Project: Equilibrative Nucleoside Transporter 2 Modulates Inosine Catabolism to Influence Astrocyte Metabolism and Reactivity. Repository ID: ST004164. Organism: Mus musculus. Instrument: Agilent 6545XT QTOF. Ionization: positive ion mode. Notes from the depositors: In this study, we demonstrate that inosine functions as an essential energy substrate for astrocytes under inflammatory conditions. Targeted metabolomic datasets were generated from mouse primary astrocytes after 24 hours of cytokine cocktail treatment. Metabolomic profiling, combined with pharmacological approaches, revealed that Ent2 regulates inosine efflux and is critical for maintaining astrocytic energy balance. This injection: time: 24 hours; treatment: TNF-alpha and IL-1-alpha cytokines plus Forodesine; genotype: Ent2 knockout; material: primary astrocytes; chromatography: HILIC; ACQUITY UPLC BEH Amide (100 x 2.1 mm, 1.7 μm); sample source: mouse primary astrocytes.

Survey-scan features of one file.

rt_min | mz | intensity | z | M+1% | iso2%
11.60 | 137.097 | 4.6e2 | - | - | -
11.60 | 109.064 | 4.4e2 | - | - | -
11.60 | 438.100 | 4.4e2 | - | - | -
11.60 | 436.112 | 4.1e2 | - | - | -
11.60 | 152.070 | 3.2e2 | - | - | -
11.61 | 304.899 | 8.4e2 | - | - | -
11.61 | 114.092 | 2.8e2 | - | - | -
11.62 | 123.117 | 3.9e2 | - | - | -
11.64 | 79.054 | 4.6e2 | - | - | -
11.64 | 382.876 | 3.6e2 | - | - | -
11.64 | 98.975 | 2.8e2 | - | - | -
11.65 | 129.102 | 4.0e2 | - | - | -
11.65 | 121.040 | 2.8e2 | - | - | -
11.69 | 153.138 | 3.4e2 | - | - | -
11.70 | 85.065 | 3.6e2 | - | - | -
11.71 | 663.452 | 3.8e2 | - | - | -
11.73 | 114.092 | 3.1e2 | - | - | -
11.73 | 105.954 | 2.9e2 | - | - | -
11.74 | 680.478 | 4.0e2 | - | - | -
11.75 | 125.096 | 2.8e2 | - | - | -
11.77 | 111.080 | 4.7e2 | - | - | -
11.77 | 55.054 | 4.4e2 | - | - | -
11.78 | 128.070 | 3.2e2 | - | - | -
11.78 | 195.123 | 3.2e2 | - | - | -
11.78 | 123.055 | 3.1e2 | - | - | -
11.79 | 95.060 | 2.8e2 | - | - | -
11.80 | 137.097 | 4.1e2 | - | - | -
11.81 | 181.124 | 3.1e2 | - | - | -
11.81 | 244.932 | 2.6e2 | - | - | -
11.83 | 124.076 | 5.3e2 | - | - | -
11.84 | 128.070 | 2.8e2 | - | - | -
11.84 | 166.086 | 3.7e2 | - | - | -
11.85 | 619.181 | 4.1e2 | - | - | -
11.85 | 245.197 | 2.8e2 | - | - | -
11.89 | 109.064 | 4.9e2 | - | - | -
11.89 | 382.876 | 2.8e2 | - | - | -
11.90 | 98.975 | 3.6e2 | - | - | -
11.90 | 124.085 | 2.6e2 | - | - | -
11.91 | 94.065 | 3.5e2 | - | - | -
11.91 | 155.107 | 3.0e2 | - | - | -
11.92 | 79.054 | 5.9e2 | - | - | -
11.92 | 153.138 | 3.5e2 | - | - | -
11.93 | 100.076 | 3.8e2 | - | - | -
11.94 | 169.133 | 3.1e2 | - | - | -
11.94 | 760.218 | 4.3e2 | - | - | -
11.95 | 137.097 | 3.7e2 | - | - | -
11.96 | 128.070 | 2.7e2 | - | - | -
11.97 | 139.094 | 3.5e2 | - | - | -
11.97 | 400.350 | 2.6e2 | - | - | -
11.98 | 157.169 | 3.0e2 | - | - | -
11.99 | 758.219 | 7.0e2 | 1 | 64 | -
11.99 | 250.987 | 4.9e2 | - | - | -
11.99 | 123.117 | 4.2e2 | - | - | -
12.00 | 237.194 | 3.8e2 | - | - | -
12.01 | 124.076 | 5.3e2 | - | - | -
12.01 | 102.128 | 4.0e2 | - | - | -
12.02 | 195.123 | 2.9e2 | - | - | -
12.02 | 250.891 | 2.7e2 | - | - | -
12.03 | 112.076 | 3.6e2 | - | - | -
12.06 | 74.096 | 3.3e2 | - | - | -
12.08 | 169.133 | 3.2e2 | - | - | -
12.09 | 832.237 | 2.9e2 | - | - | -
12.09 | 143.117 | 2.7e2 | - | - | -
12.10 | 124.085 | 4.0e2 | - | - | -
12.12 | 153.138 | 4.3e2 | - | - | -
12.13 | 123.055 | 3.1e2 | - | - | -
12.14 | 245.197 | 3.8e2 | - | - | -
12.14 | 159.168 | 3.4e2 | - | - | -
12.14 | 216.226 | 2.9e2 | - | - | -
12.16 | 98.975 | 2.7e2 | - | - | -
12.17 | 100.076 | 4.6e2 | - | - | -
12.17 | 320.873 | 4.1e2 | - | - | -
12.17 | 94.065 | 3.2e2 | - | - | -
12.18 | 96.080 | 4.8e2 | - | - | -
12.18 | 157.170 | 3.5e2 | - | - | -
12.19 | 170.117 | 2.8e2 | - | - | -
12.20 | 111.044 | 3.4e2 | - | - | -
12.21 | 155.108 | 3.6e2 | - | - | -
12.21 | 112.076 | 3.3e2 | - | - | -
12.23 | 85.065 | 3.4e2 | - | - | -
12.24 | 128.070 | 3.5e2 | - | - | -
12.24 | 438.099 | 2.7e2 | - | - | -
12.25 | 108.080 | 2.7e2 | - | - | -
12.26 | 250.891 | 3.6e2 | - | - | -
12.26 | 71.086 | 2.5e2 | - | - | -
12.28 | 169.086 | 5.5e2 | - | - | -
12.28 | 96.081 | 3.6e2 | - | - | -
12.28 | 143.117 | 3.6e2 | - | - | -
12.29 | 195.122 | 3.4e2 | - | - | -
12.30 | 139.051 | 7.6e2 | - | - | -
12.31 | 155.108 | 3.2e2 | - | - | -
12.31 | 149.096 | 3.0e2 | - | - | -
12.32 | 111.080 | 5.8e2 | - | - | -
12.32 | 118.122 | 2.7e2 | - | - | -
12.33 | 125.096 | 5.2e2 | - | - | -
12.33 | 135.081 | 2.8e2 | - | - | -
12.34 | 216.226 | 3.0e2 | - | - | -
12.34 | 138.127 | 2.6e2 | - | - | -
12.35 | 124.076 | 6.3e2 | - | - | -
12.36 | 115.076 | 5.4e2 | - | - | -
12.36 | 111.044 | 4.3e2 | - | - | -
12.37 | 211.133 | 3.8e2 | - | - | -
12.38 | 97.065 | 1.2e3 | - | - | -
12.39 | 141.091 | 3.0e2 | - | - | -
12.39 | 169.133 | 3.7e2 | - | - | -
12.40 | 245.197 | 3.1e2 | - | - | -
12.43 | 123.081 | 1.3e3 | - | - | -
12.43 | 128.070 | 3.2e2 | - | - | -
12.44 | 101.060 | 5.4e2 | - | - | -
12.46 | 391.284 | 5.0e2 | - | - | -
12.46 | 123.117 | 4.3e2 | - | - | -
12.47 | 155.070 | 4.9e2 | - | - | -
12.48 | 250.891 | 3.1e2 | - | - | -
12.49 | 463.317 | 3.7e2 | - | - | -
12.50 | 109.101 | 6.8e2 | - | - | -
12.50 | 211.133 | 3.7e2 | - | - | -
12.50 | 165.091 | 2.9e2 | - | - | -
12.51 | 108.044 | 4.9e2 | - | - | -
12.51 | 141.091 | 3.2e2 | - | - | -
12.52 | 195.138 | 5.6e2 | - | - | -
12.52 | 181.124 | 3.7e2 | - | - | -
12.52 | 239.127 | 3.0e2 | - | - | -
12.52 | 138.127 | 2.9e2 | - | - | -
12.52 | 269.136 | 2.4e2 | - | - | -
12.53 | 122.096 | 6.9e2 | - | - | -
12.53 | 83.050 | 3.7e2 | - | - | -
12.54 | 83.085 | 4.0e2 | - | - | -
12.54 | 123.055 | 3.3e2 | - | - | -
12.54 | 55.054 | 3.1e2 | - | - | -
12.55 | 155.107 | 3.8e2 | - | - | -
12.55 | 95.060 | 2.9e2 | - | - | -
12.56 | 195.123 | 3.6e2 | - | - | -
12.56 | 180.102 | 3.0e2 | - | - | -
12.57 | 142.122 | 6.0e2 | - | - | -
12.57 | 100.083 | 3.8e2 | - | - | -
12.58 | 111.055 | 3.1e2 | - | - | -
12.58 | 159.168 | 2.4e2 | - | - | -
12.59 | 128.070 | 4.0e2 | - | - | -
12.59 | 114.092 | 3.1e2 | - | - | -
12.59 | 429.240 | 2.9e2 | - | - | -
12.59 | 214.179 | 2.6e2 | - | - | -
12.61 | 79.054 | 4.5e2 | - | - | -
12.61 | 138.127 | 3.4e2 | - | - | -
12.63 | 85.065 | 4.8e2 | - | - | -
12.63 | 437.301 | 2.8e2 | - | - | -
12.63 | 167.107 | 9.9e2 | - | - | -
12.64 | 139.075 | 5.8e2 | - | - | -
12.64 | 253.227 | 3.1e2 | - | - | -
12.64 | 228.194 | 2.9e2 | - | - | -
12.65 | 251.982 | 7.7e2 | - | - | -
12.65 | 125.096 | 3.1e2 | - | - | -
12.65 | 253.141 | 2.8e2 | - | - | -
12.67 | 96.081 | 2.9e2 | - | - | -
12.68 | 100.076 | 4.3e2 | - | - | -
12.68 | 143.118 | 4.1e2 | - | - | -
12.68 | 94.065 | 3.9e2 | - | - | -
12.68 | 107.086 | 5.5e2 | - | - | -
12.68 | 193.122 | 3.1e2 | - | - | -
12.68 | 170.118 | 3.1e2 | - | - | -
12.69 | 112.076 | 4.6e2 | - | - | -
12.70 | 102.128 | 4.8e2 | - | - | -
12.71 | 180.102 | 3.3e2 | - | - | -
12.71 | 135.081 | 3.0e2 | - | - | -
12.72 | 123.055 | 4.3e2 | - | - | -
12.72 | 132.077 | 3.5e2 | - | - | -
12.73 | 119.086 | 5.6e2 | - | - | -
12.73 | 114.092 | 3.5e2 | - | - | -
12.73 | 157.169 | 3.1e2 | - | - | -
12.74 | 55.054 | 3.5e2 | - | - | -
12.74 | 110.060 | 3.1e2 | - | - | -
12.75 | 253.141 | 2.9e2 | - | - | -
12.75 | 429.239 | 2.8e2 | - | - | -
12.75 | 266.865 | 2.6e2 | - | - | -
12.76 | 196.169 | 9.9e2 | - | - | -
12.77 | 211.133 | 3.8e2 | - | - | -
12.77 | 159.169 | 3.6e2 | - | - | -
12.77 | 185.118 | 3.2e2 | - | - | -
12.77 | 239.127 | 3.1e2 | - | - | -
12.77 | 95.060 | 2.4e2 | - | - | -
12.78 | 421.328 | 9.2e2 | - | - | -
12.78 | 265.003 | 5.0e2 | - | - | -
12.79 | 156.139 | 1.0e3 | - | - | -
12.79 | 393.286 | 4.7e2 | - | - | -
12.79 | 82.065 | 3.3e2 | - | - | -
12.80 | 153.091 | 5.0e2 | - | - | -
12.82 | 245.197 | 3.9e2 | - | - | -
12.83 | 141.091 | 3.6e2 | - | - | -
12.83 | 113.060 | 6.6e2 | - | - | -
12.83 | 110.059 | 3.7e2 | - | - | -
12.83 | 181.124 | 3.6e2 | - | - | -
12.84 | 137.097 | 5.3e2 | - | - | -
12.85 | 193.122 | 3.2e2 | - | - | -
12.86 | 111.055 | 3.0e2 | - | - | -
12.87 | 165.090 | 2.8e2 | - | - | -
12.87 | 444.403 | 2.6e2 | - | - | -
12.87 | 185.118 | 2.5e2 | - | - | -
12.88 | 241.002 | 8.5e2 | - | - | -
12.88 | 213.992 | 3.7e2 | - | - | -
12.88 | 211.133 | 3.6e2 | - | - | -
12.91 | 95.086 | 7.6e2 | - | - | -
12.91 | 196.966 | 2.9e2 | - | - | -
12.93 | 132.076 | 3.6e2 | - | - | -
12.93 | 463.316 | 3.3e2 | - | - | -
12.93 | 266.865 | 2.9e2 | - | - | -
12.93 | 112.076 | 4.6e2 | - | - | -
12.93 | 82.065 | 3.4e2 | - | - | -
12.94 | 110.059 | 2.8e2 | - | - | -
12.96 | 123.055 | 3.7e2 | - | - | -
12.97 | 136.062 | 5.0e2 | - | - | -
12.97 | 84.045 | 3.7e2 | - | - | -
12.97 | 83.085 | 3.6e2 | - | - | -
12.97 | 102.091 | 3.5e2 | - | - | -
12.98 | 109.064 | 4.8e2 | - | - | -
12.99 | 181.125 | 4.2e2 | - | - | -
12.99 | 55.054 | 3.9e2 | - | - | -
12.99 | 320.873 | 2.8e2 | - | - | -
13.00 | 222.113 | 3.9e2 | - | - | -
13.00 | 155.108 | 2.7e2 | - | - | -
13.01 | 112.076 | 4.7e2 | - | - | -
13.01 | 253.227 | 3.8e2 | - | - | -
13.03 | 152.070 | 4.7e2 | - | - | -
13.05 | 99.044 | 6.4e2 | - | - | -
13.07 | 118.122 | 3.3e2 | - | - | -
13.07 | 149.096 | 2.7e2 | - | - | -
13.08 | 128.070 | 3.7e2 | - | - | -
13.08 | 138.128 | 3.4e2 | - | - | -
13.09 | 82.066 | 3.7e2 | - | - | -
13.09 | 55.054 | 3.3e2 | - | - | -
13.10 | 137.106 | 2.6e2 | - | - | -
13.12 | 95.060 | 2.8e2 | - | - | -
13.13 | 123.117 | 3.2e2 | - | - | -
13.13 | 84.045 | 3.1e2 | - | - | -
13.13 | 180.102 | 3.1e2 | - | - | -
13.14 | 125.096 | 3.6e2 | - | - | -
13.14 | 152.107 | 3.0e2 | - | - | -
13.15 | 118.122 | 3.5e2 | - | - | -
13.16 | 83.050 | 2.3e2 | - | - | -
13.17 | 123.055 | 4.1e2 | - | - | -
13.17 | 110.096 | 4.0e2 | - | - | -
13.17 | 100.082 | 3.4e2 | - | - | -
13.18 | 127.075 | 5.2e2 | - | - | -
13.18 | 108.080 | 3.8e2 | - | - | -
13.18 | 234.917 | 3.0e2 | - | - | -
13.18 | 211.133 | 3.2e2 | - | - | -
13.18 | 290.883 | 2.8e2 | - | - | -
13.21 | 81.070 | 9.8e2 | - | - | -
13.21 | 130.141 | 3.6e2 | - | - | -
13.23 | 124.076 | 6.8e2 | - | - | -
13.23 | 141.091 | 2.7e2 | - | - | -
13.23 | 124.086 | 5.9e2 | - | - | -
13.23 | 253.142 | 2.6e2 | - | - | -
13.25 | 170.118 | 3.2e2 | - | - | -
13.25 | 102.091 | 2.6e2 | - | - | -
13.26 | 181.124 | 3.3e2 | - | - | -
13.26 | 128.070 | 3.2e2 | - | - | -
13.26 | 185.118 | 2.8e2 | - | - | -
13.28 | 121.101 | 7.7e2 | - | - | -
13.28 | 109.064 | 5.2e2 | - | - | -
13.28 | 169.133 | 3.5e2 | - | - | -
13.29 | 214.180 | 4.4e2 | - | - | -
13.29 | 85.084 | 4.1e2 | - | - | -
13.30 | 183.102 | 4.9e2 | - | - | -
13.30 | 82.065 | 4.4e2 | - | - | -
13.30 | 102.128 | 4.3e2 | - | - | -
13.30 | 437.302 | 3.2e2 | - | - | -
13.32 | 103.086 | 8.2e2 | - | - | -
13.33 | 91.054 | 6.3e2 | - | - | -
13.34 | 193.122 | 2.8e2 | - | - | -
13.36 | 117.110 | 8.7e2 | - | - | -
13.36 | 155.108 | 3.9e2 | - | - | -
13.37 | 180.102 | 3.9e2 | - | - | -
13.37 | 184.180 | 3.1e2 | - | - | -
13.38 | 413.264 | 3.2e2 | - | - | -
13.38 | 146.926 | 2.8e2 | - | - | -
13.39 | 83.050 | 3.5e2 | - | - | -
13.41 | 152.107 | 3.9e2 | - | - | -
13.43 | 137.096 | 4.1e2 | - | - | -
13.44 | 138.066 | 1.2e3 | - | - | -
13.44 | 96.081 | 3.1e2 | - | - | -
13.45 | 125.071 | 5.4e2 | - | - | -
13.46 | 195.122 | 4.1e2 | - | - | -
13.46 | 213.992 | 3.2e2 | - | - | -
13.47 | 123.055 | 3.4e2 | - | - | -
13.47 | 55.054 | 3.0e2 | - | - | -
13.48 | 108.080 | 2.8e2 | - | - | -
13.49 | 85.065 | 3.5e2 | - | - | -
13.51 | 95.060 | 2.8e2 | - | - | -
13.52 | 180.102 | 3.2e2 | - | - | -
13.53 | 100.083 | 3.2e2 | - | - | -
13.53 | 124.076 | 5.6e2 | - | - | -
13.53 | 109.064 | 4.8e2 | - | - | -
13.53 | 123.117 | 3.9e2 | - | - | -
13.53 | 111.044 | 3.6e2 | - | - | -
13.55 | 108.044 | 2.8e2 | - | - | -
13.58 | 73.084 | 2.8e2 | - | - | -
13.59 | 153.138 | 5.0e2 | - | - | -
13.59 | 437.302 | 3.3e2 | - | - | -
13.60 | 245.197 | 3.2e2 | - | - | -
13.61 | 211.134 | 3.6e2 | - | - | -
13.61 | 110.060 | 3.4e2 | - | - | -
13.61 | 138.128 | 2.8e2 | - | - | -
13.62 | 83.050 | 3.3e2 | - | - | -
13.63 | 93.070 | 3.7e2 | - | - | -
13.63 | 180.101 | 2.3e2 | - | - | -
13.67 | 136.062 | 3.9e2 | - | - | -
13.68 | 112.095 | 4.9e2 | - | - | -
13.69 | 82.065 | 3.8e2 | - | - | -
13.69 | 88.112 | 3.2e2 | - | - | -
13.71 | 123.055 | 3.7e2 | - | - | -
13.71 | 181.132 | 2.6e2 | - | - | -
13.72 | 118.122 | 4.2e2 | - | - | -
13.72 | 222.113 | 4.2e2 | - | - | -
13.73 | 180.102 | 2.7e2 | - | - | -
13.73 | 483.413 | 2.3e2 | - | - | -
13.73 | 170.118 | 2.5e2 | - | - | -
13.74 | 253.227 | 3.1e2 | - | - | -
13.75 | 146.926 | 3.1e2 | - | - | -
13.76 | 112.076 | 3.9e2 | - | - | -
13.76 | 110.059 | 3.3e2 | - | - | -
13.76 | 245.197 | 2.8e2 | - | - | -
13.77 | 97.065 | 8.4e2 | - | - | -
13.77 | 123.116 | 2.8e2 | - | - | -
13.78 | 413.264 | 3.0e2 | - | - | -
13.78 | 169.133 | 3.0e2 | - | - | -
13.81 | 204.226 | 2.6e2 | - | - | -
13.82 | 102.128 | 4.2e2 | - | - | -
13.82 | 485.429 | 2.9e2 | - | - | -
13.83 | 113.115 | 3.2e2 | - | - | -
13.83 | 107.086 | 3.0e2 | - | - | -
13.83 | 184.180 | 2.5e2 | - | - | -
13.84 | 139.075 | 4.2e2 | - | - | -
13.84 | 356.855 | 3.6e2 | - | - | -
13.85 | 109.064 | 5.2e2 | - | - | -
13.85 | 110.096 | 4.3e2 | - | - | -
13.86 | 195.123 | 4.5e2 | - | - | -
13.87 | 245.197 | 3.0e2 | - | - | -
13.89 | 274.910 | 3.5e2 | - | - | -
13.91 | 94.065 | 3.2e2 | - | - | -
13.92 | 93.070 | 3.6e2 | - | - | -
13.94 | 143.117 | 5.8e2 | - | - | -
13.95 | 253.227 | 3.6e2 | - | - | -
13.96 | 118.122 | 3.1e2 | - | - | -
13.97 | 111.044 | 2.6e2 | - | - | -
13.99 | 449.358 | 2.6e2 | - | - | -
14.01 | 97.065 | 6.2e2 | - | - | -
14.02 | 85.065 | 3.1e2 | - | - | -
14.02 | 124.076 | 5.6e2 | - | - | -
14.02 | 485.429 | 3.3e2 | - | - | -
14.04 | 119.087 | 3.4e2 | - | - | -
14.04 | 91.054 | 3.2e2 | - | - | -
14.06 | 184.180 | 2.8e2 | - | - | -
14.06 | 153.091 | 2.6e2 | - | - | -
14.07 | 95.060 | 3.8e2 | - | - | -
14.07 | 195.123 | 3.4e2 | - | - | -
14.08 | 112.076 | 4.5e2 | - | - | -
14.08 | 82.065 | 2.9e2 | - | - | -
14.09 | 74.096 | 1.1e3 | - | - | -
14.09 | 129.102 | 1.0e3 | - | - | -
14.09 | 93.070 | 2.9e2 | - | - | -
14.10 | 94.065 | 4.2e2 | - | - | -
14.12 | 174.160 | 3.2e2 | - | - | -
14.12 | 162.899 | 3.2e2 | - | - | -
14.14 | 137.097 | 2.7e2 | - | - | -
14.16 | 142.122 | 2.6e2 | - | - | -
14.17 | 118.122 | 2.7e2 | - | - | -
14.17 | 124.076 | 5.9e2 | - | - | -
14.18 | 195.122 | 4.6e2 | - | - | -
14.19 | 91.054 | 3.1e2 | - | - | -
14.20 | 217.104 | 3.2e2 | - | - | -
14.20 | 93.070 | 3.2e2 | - | - | -
14.20 | 425.362 | 2.9e2 | - | - | -
14.20 | 139.075 | 2.7e2 | - | - | -
14.21 | 169.086 | 3.6e2 | - | - | -
14.21 | 393.285 | 2.6e2 | - | - | -
14.23 | 152.070 | 3.2e2 | - | - | -
14.27 | 104.993 | 2.9e2 | - | - | -
14.30 | 483.414 | 3.1e2 | - | - | -
14.30 | 262.981 | 2.4e2 | - | - | -
14.31 | 97.065 | 5.7e2 | - | - | -
14.31 | 117.110 | 3.0e2 | - | - | -
14.32 | 391.284 | 2.4e2 | - | - | -
14.32 | 99.044 | 2.7e2 | - | - | -
14.33 | 393.285 | 2.6e2 | - | - | -
14.35 | 91.054 | 2.9e2 | - | - | -
14.38 | 139.075 | 3.1e2 | - | - | -
14.39 | 82.914 | 4.3e2 | - | - | -
14.39 | 113.060 | 3.1e2 | - | - | -
14.40 | 485.429 | 4.5e2 | - | - | -
14.42 | 120.982 | 3.5e2 | - | - | -
14.42 | 184.180 | 3.3e2 | - | - | -
14.42 | 483.413 | 2.6e2 | - | - | -
14.46 | 217.104 | 2.8e2 | - | - | -
14.48 | 124.076 | 5.5e2 | - | - | -
14.52 | 91.054 | 3.5e2 | - | - | -
14.52 | 99.044 | 2.6e2 | - | - | -
14.52 | 123.092 | 3.4e2 | - | - | -
14.54 | 113.060 | 2.9e2 | - | - | -
14.54 | 93.070 | 2.8e2 | - | - | -
14.57 | 195.123 | 3.7e2 | - | - | -
14.57 | 388.803 | 2.5e2 | - | - | -
